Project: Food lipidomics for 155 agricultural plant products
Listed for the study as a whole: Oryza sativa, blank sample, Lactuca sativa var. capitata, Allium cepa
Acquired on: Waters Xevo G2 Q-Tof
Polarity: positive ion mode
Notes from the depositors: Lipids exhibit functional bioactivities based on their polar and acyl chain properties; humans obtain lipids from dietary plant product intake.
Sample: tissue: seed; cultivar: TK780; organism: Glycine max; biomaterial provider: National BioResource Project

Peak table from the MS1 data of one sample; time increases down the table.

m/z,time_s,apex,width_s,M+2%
185.122,723,6.2e2,3,-
288.181,723,5.8e2,2,-
874.772,724,1.2e3,2,-
903.792,724,8.0e2,2,-
1017.949,724,1.7e3,3,-
241.138,724,7.0e2,2,-
255.160,724,6.9e2,3,-
900.785,724,2.1e3,3,-
895.759,724,7.4e2,5,-
848.780,724,5.7e2,2,-
897.788,724,9.1e2,4,-
393.283,724,6.8e2,2,-
102.092,724,6.7e2,10,-
205.087,724,6.4e2,4,-
1043.975,724,5.7e2,4,-
872.769,725,1.5e3,6,-
127.113,725,8.3e2,1,-
151.096,726,8.3e2,4,-
155.106,726,6.1e2,3,-
899.789,726,1.6e3,8,-
877.806,726,8.8e2,2,-
413.268,726,7.5e2,3,-
1042.979,726,7.2e2,5,-
870.748,726,6.9e2,4,-
444.398,726,6.7e2,4,-
872.757,727,1.4e3,2,-
1004.963,727,9.8e2,3,-
1005.950,727,8.5e2,6,-
103.110,727,1.0e3,1,-
211.097,727,5.8e2,2,-
129.103,727,1.6e3,12,-
139.042,727,6.0e2,2,-
227.131,727,8.8e2,2,-
205.083,727,5.8e2,2,-
875.781,728,1.2e3,3,-
371.317,728,1.0e3,5,-
485.423,728,6.8e2,2,-
309.226,728,6.0e2,3,-
225.110,728,5.7e2,2,-
427.366,728,1.6e3,3,-
169.087,728,1.5e3,3,-
237.172,728,8.5e2,2,-
477.374,728,6.6e2,2,-
1004.947,728,1.4e3,3,-
444.407,728,7.3e2,6,-
183.107,728,7.2e2,3,-
427.377,728,2.0e3,14,-
874.779,728,1.6e3,9,-
327.004,728,9.3e2,3,-
902.826,728,8.2e2,3,-
384.345,728,6.6e2,3,-
690.502,728,6.0e2,5,-
399.348,729,1.2e3,4,-
1195.136,729,1.3e3,2,-
227.127,729,1.1e3,3,-
690.487,729,7.6e2,1,-
155.109,729,6.7e2,3,-
714.495,729,9.8e2,3,-
207.156,729,9.0e2,3,-
279.158,730,2.5e3,4,-
904.824,730,5.7e2,2,-
1004.958,730,1.2e3,4,-
195.125,730,7.7e2,3,-
309.225,730,6.8e2,4,-
114.093,730,6.7e2,12,-
1004.930,730,6.1e2,5,-
188.959,731,1.6e3,12,-
902.801,731,8.6e2,3,-
211.131,731,7.5e2,4,-
205.086,731,5.8e2,3,-
272.148,731,5.7e2,2,-
267.142,731,5.7e2,2,-
171.099,731,7.0e2,3,-
241.141,731,6.8e2,2,-
171.149,732,1.2e3,16,-
449.339,732,9.9e2,5,-
213.113,732,5.7e2,4,-
393.285,732,6.3e2,3,-
902.811,732,8.4e2,4,-
185.116,732,8.1e2,3,-
848.747,732,7.0e2,3,-
111.093,732,6.1e2,5,-
903.825,732,6.0e2,3,-
171.104,732,5.7e2,5,-
413.260,733,6.6e2,3,-
205.090,733,6.3e2,2,-
384.354,733,6.1e2,2,-
293.204,733,6.3e2,5,-
420.323,734,1.4e3,4,-
902.825,734,9.9e2,2,-
187.101,734,6.8e2,1,-
872.754,734,1.6e3,2,-
214.087,734,7.7e2,2,-
716.534,734,5.8e2,4,-
872.772,734,1.7e3,2,-
155.107,734,6.0e2,1,-
251.185,734,2.0e3,10,-
428.382,734,7.6e2,8,-
185.083,734,5.7e2,2,-
193.141,735,1.3e3,4,-
